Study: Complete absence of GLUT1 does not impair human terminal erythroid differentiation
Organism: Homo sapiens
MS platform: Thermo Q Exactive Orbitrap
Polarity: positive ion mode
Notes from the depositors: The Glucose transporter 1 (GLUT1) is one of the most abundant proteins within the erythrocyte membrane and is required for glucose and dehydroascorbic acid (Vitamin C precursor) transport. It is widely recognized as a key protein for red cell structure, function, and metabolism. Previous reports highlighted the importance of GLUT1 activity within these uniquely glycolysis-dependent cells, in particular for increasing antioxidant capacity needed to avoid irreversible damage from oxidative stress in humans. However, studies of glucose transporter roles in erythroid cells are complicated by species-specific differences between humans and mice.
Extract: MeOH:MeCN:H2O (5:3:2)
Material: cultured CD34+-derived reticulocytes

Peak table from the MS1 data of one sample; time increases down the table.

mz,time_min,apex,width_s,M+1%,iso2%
436.3412,3.59,2.3e5,3,28,4
149.0232,3.59,1.4e5,3,9,-
429.2393,3.59,4.9e4,3,19,-
803.5408,3.59,3.9e4,2,-,-
279.1585,3.59,2.7e4,3,-,-
439.3384,3.59,2.5e4,3,-,-
550.0442,3.59,1.9e4,2,62,-
816.5457,3.59,1.3e4,17,-,-
522.3552,3.59,1.2e4,11,-,-
340.3567,3.59,1.2e4,3,-,-
531.3883,3.59,1.1e4,4,-,-
128.1070,3.59,6.9e3,4,-,-
366.3723,3.60,1.6e4,5,-,-
535.3690,3.61,1.5e4,3,84,-
814.5318,3.61,1.4e4,18,-,-
703.5478,3.61,1.2e4,29,-,-
745.5547,3.61,6.0e3,3,-,-
749.5284,3.61,5.1e3,6,-,-
393.2968,3.62,2.2e5,4,22,-
371.3149,3.62,7.7e4,4,24,-
416.3725,3.62,4.9e4,3,30,-
792.5498,3.62,3.2e4,23,-,-
233.1145,3.62,2.6e4,36,-,-
463.3309,3.62,2.4e4,5,34,-
254.1565,3.62,1.3e4,62,-,-
301.1404,3.62,8.4e3,16,-,-
86.0373,3.62,8.3e3,7,-,-
388.3411,3.62,7.9e3,2,-,-
409.2706,3.62,7.6e3,2,-,-
281.0506,3.62,7.4e3,13,-,-
863.5122,3.62,7.0e3,6,-,-
176.1431,3.62,7.0e3,40,-,-
243.1351,3.62,6.8e3,11,-,-
381.3287,3.62,6.5e3,12,-,-
213.1094,3.63,1.2e5,37,-,-
518.3747,3.63,2.2e4,3,-,-
495.2991,3.63,2.0e4,3,-,-
473.3171,3.63,1.9e4,2,-,-
73.0723,3.63,1.3e4,35,-,-
257.1355,3.63,8.7e3,34,-,-
110.0842,3.63,6.9e3,11,-,-
127.0502,3.63,6.4e3,3,-,-
512.4146,3.63,5.7e3,7,-,-
738.5049,3.64,3.1e4,15,47,-
312.3254,3.64,1.3e4,3,-,-
772.0227,3.64,1.1e4,2,-,-
815.5368,3.64,8.0e3,10,-,-
485.1117,3.64,7.5e3,11,-,-
195.0874,3.64,5.8e3,9,-,-
850.2494,3.64,1.7e4,5,76,-
862.5083,3.64,1.2e4,17,-,-
215.0887,3.64,1.2e4,35,-,-
157.0833,3.64,1.0e4,34,-,-
132.0556,3.64,7.1e3,3,-,-
452.3938,3.64,6.9e3,7,-,-
761.4896,3.64,6.9e3,8,-,-
172.1522,3.64,5.2e3,11,-,-
138.9063,3.65,1.3e4,12,-,-
73.0768,3.65,7.4e3,6,-,-
137.0709,3.65,7.3e3,2,-,-
750.0100,3.66,1.0e4,3,-,-
112.0760,3.66,4.9e3,6,-,-
173.0783,3.67,2.3e4,36,-,-
852.2488,3.67,1.0e4,3,-,-
856.5750,3.67,9.3e3,2,-,-
140.9034,3.67,8.7e3,11,-,-
835.5993,3.67,7.5e3,6,-,-
224.9876,3.67,6.1e3,8,-,-
581.4645,3.68,1.0e5,3,35,-
559.4827,3.68,8.0e4,3,36,-
604.5403,3.68,3.3e4,3,38,-
90.0919,3.68,2.1e4,35,-,-
426.3723,3.68,1.6e4,4,-,-
537.3939,3.68,1.5e4,7,-,-
727.9973,3.68,1.5e4,2,92,-
726.0211,3.68,1.5e4,2,-,-
185.1145,3.68,1.5e4,35,-,-
241.1405,3.68,1.4e4,56,-,-
227.1249,3.68,8.6e3,34,-,-
413.3225,3.68,8.0e3,16,-,-
108.0686,3.68,6.4e3,5,-,-
559.1309,3.68,6.1e3,5,-,-
281.1647,3.68,5.1e3,4,-,-
385.3459,3.69,2.1e5,4,30,6
760.4875,3.69,1.1e4,15,-,-
717.6350,3.69,8.9e3,16,-,-
463.1462,3.70,4.2e4,4,-,-
483.0753,3.70,3.2e4,3,-,-
255.0582,3.70,9.0e3,32,-,-
445.1194,3.70,6.1e4,6,41,18
703.5092,3.70,1.6e4,2,71,-
706.4858,3.70,1.2e4,3,-,-
464.1431,3.71,2.9e4,4,27,-
934.6388,3.72,2.0e5,3,60,20
184.0578,3.72,1.2e5,34,-,-
130.1591,3.72,1.2e5,3,9,-
330.2032,3.72,1.2e5,3,16,-
462.1459,3.72,1.2e5,4,-,-
82.9456,3.72,1.1e5,30,-,-
118.1229,3.72,9.1e4,4,-,-
